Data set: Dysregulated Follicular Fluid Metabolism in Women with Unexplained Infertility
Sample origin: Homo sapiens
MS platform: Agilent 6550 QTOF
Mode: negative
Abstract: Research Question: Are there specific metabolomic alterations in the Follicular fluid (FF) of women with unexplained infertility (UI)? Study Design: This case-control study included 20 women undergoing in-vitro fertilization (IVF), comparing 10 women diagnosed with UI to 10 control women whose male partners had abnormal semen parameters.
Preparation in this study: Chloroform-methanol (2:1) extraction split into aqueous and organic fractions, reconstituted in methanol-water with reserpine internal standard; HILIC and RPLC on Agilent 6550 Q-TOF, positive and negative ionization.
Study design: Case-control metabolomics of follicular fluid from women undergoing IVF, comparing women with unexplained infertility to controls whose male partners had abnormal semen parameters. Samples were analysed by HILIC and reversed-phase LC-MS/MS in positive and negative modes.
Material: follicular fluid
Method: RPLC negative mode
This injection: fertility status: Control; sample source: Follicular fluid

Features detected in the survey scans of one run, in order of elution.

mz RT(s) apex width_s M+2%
114.951 1172 3.7e2 18 -
175.837 1173 4.7e2 6 -
157.860 1174 7.7e2 125 -
252.892 1174 3.9e2 6 -
217.847 1175 6.4e2 17 -
116.948 1175 5.2e2 26 -
158.949 1176 8.2e2 22 -
260.784 1176 4.8e2 34 -
203.792 1177 7.2e2 10 -
230.984 1177 4.4e2 34 -
204.823 1177 3.2e2 9 -
332.914 1178 4.9e2 64 -
264.775 1178 4.2e2 14 -
170.834 1179 8.2e2 22 -
256.817 1179 4.6e2 6 -
280.935 1179 3.6e2 19 -
152.977 1179 3.6e2 18 -
192.987 1179 3.1e2 10 -
170.845 1180 7.3e2 17 -
205.836 1180 6.2e2 135 -
272.903 1180 6.0e2 52 -
126.902 1180 4.1e2 25 -
313.879 1180 2.9e2 9 -
160.913 1181 7.2e2 18 -
130.990 1181 3.6e2 16 -
266.798 1181 3.5e2 13 -
186.873 1181 3.1e2 8 -
220.843 1183 6.7e2 31 -
176.917 1183 5.9e2 45 -
218.926 1184 4.9e2 21 -
179.839 1185 4.6e2 70 -
173.839 1186 7.8e2 106 -
142.945 1186 7.3e2 17 -
348.880 1186 4.6e2 27 -
254.935 1187 1.1e3 86 -
134.867 1187 9.4e2 10 -
212.893 1187 4.8e2 22 -
208.931 1188 9.7e2 89 -
280.983 1188 3.5e2 9 -
254.766 1188 3.2e2 9 -
190.886 1188 3.0e2 5 -
256.766 1189 5.4e2 17 -
172.955 1189 4.2e2 20 -
258.814 1189 3.7e2 44 -
184.872 1190 6.9e2 14 -
144.945 1190 3.6e2 9 -
132.884 1192 1.7e3 17 -
234.928 1192 1.6e3 96 -
150.884 1192 8.6e2 71 -
158.890 1192 6.7e2 19 -
170.944 1192 4.5e2 7 -
165.833 1192 3.7e2 9 -
132.867 1194 1.3e3 17 -
192.884 1194 7.7e2 19 -
158.920 1194 5.5e2 5 -
252.941 1195 8.9e2 49 -
232.920 1195 6.8e2 15 -
408.896 1195 2.9e2 9 -
160.913 1196 5.5e2 19 -
141.887 1198 1.0e3 45 -
168.832 1198 7.2e2 29 -
262.780 1199 5.9e2 50 -
170.944 1199 5.1e2 13 -
129.890 1200 5.9e2 100 -
177.843 1200 5.4e2 16 -
184.947 1200 5.3e2 51 -
180.986 1201 6.2e2 39 -
152.878 1201 6.2e2 9 -
115.918 1201 4.9e2 8 -
118.028 1201 3.5e2 6 -
216.918 1201 2.9e2 17 -
176.912 1202 6.0e2 17 -
348.885 1202 5.1e2 9 -
184.873 1206 9.1e2 62 -
331.917 1206 6.0e2 124 -
223.836 1207 1.0e3 114 -
310.881 1207 5.4e2 22 -
116.949 1207 4.3e2 9 -
157.860 1208 6.8e2 17 -
220.924 1211 6.7e2 29 -
115.919 1211 4.1e2 17 -
268.797 1211 3.6e2 18 -
152.978 1211 3.1e2 12 -
154.958 1212 5.9e2 18 -
172.952 1212 4.2e2 7 -
130.991 1212 3.9e2 23 -
232.924 1213 8.0e2 15 -
217.847 1213 6.0e2 45 -
332.915 1213 5.8e2 49 -
175.835 1215 4.5e2 18 -
141.889 1217 1.0e3 8 -
165.835 1217 5.7e2 53 -
125.870 1217 5.0e2 27 -
154.991 1217 3.1e2 11 -
192.880 1218 4.7e2 8 -
135.892 1218 4.4e2 47 -
164.924 1218 4.3e2 66 -
205.838 1219 7.0e2 16 -
202.800 1219 6.3e2 33 -
144.944 1219 5.5e2 20 -
